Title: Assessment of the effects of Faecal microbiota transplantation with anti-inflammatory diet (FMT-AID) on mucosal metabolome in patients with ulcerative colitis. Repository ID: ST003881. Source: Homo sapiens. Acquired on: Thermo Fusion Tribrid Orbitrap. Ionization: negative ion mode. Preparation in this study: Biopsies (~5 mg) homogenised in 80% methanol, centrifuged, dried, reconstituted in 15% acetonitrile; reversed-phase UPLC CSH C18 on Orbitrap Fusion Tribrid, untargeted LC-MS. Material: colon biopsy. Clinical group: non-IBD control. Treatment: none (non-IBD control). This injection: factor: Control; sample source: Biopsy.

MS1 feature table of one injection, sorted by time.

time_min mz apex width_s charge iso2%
10.14 370.279 1.7e4 19 - -
10.17 475.269 1.0e5 7 - -
10.17 441.250 9.4e4 16 1 -
10.17 388.156 9.3e4 9 - -
10.17 470.349 6.0e4 12 - -
10.17 414.323 3.2e4 25 - -
10.17 535.312 3.1e4 44 - -
10.17 345.132 2.9e4 7 - -
10.17 377.211 2.7e4 7 - -
10.20 221.155 2.4e5 7 - -
10.20 662.367 2.1e5 10 1 -
10.20 584.350 1.5e5 10 1 27
10.20 66.042 1.2e5 10 - -
10.20 315.197 9.5e4 10 1 -
10.20 66.043 5.6e4 9 - -
10.20 357.281 4.4e4 18 - -
10.20 66.154 4.0e4 9 - -
10.20 329.270 2.6e4 10 - -
10.20 171.947 2.4e4 32 - -
10.20 516.295 2.1e4 9 - -
10.20 131.035 1.4e4 17 - -
10.23 448.308 2.3e5 10 1 -
10.23 476.316 1.4e5 10 - -
10.23 472.365 1.3e5 7 - -
10.23 283.265 1.2e5 9 - -
10.23 158.978 1.0e5 37 - -
10.23 408.162 9.2e4 16 - -
10.23 363.255 7.5e4 9 - -
10.23 361.200 7.2e4 7 - -
10.23 349.200 6.5e4 7 - -
10.23 462.300 6.0e4 12 - -
10.23 680.325 4.6e4 10 - -
10.23 239.068 4.2e4 12 - -
10.23 611.369 3.5e4 9 - -
10.23 730.354 3.5e4 9 - -
10.23 423.253 2.5e4 77 - -
10.23 369.229 2.2e4 12 - -
10.23 174.002 2.2e4 16 - -
10.23 435.289 1.9e4 96 - -
10.23 258.916 1.8e4 9 - -
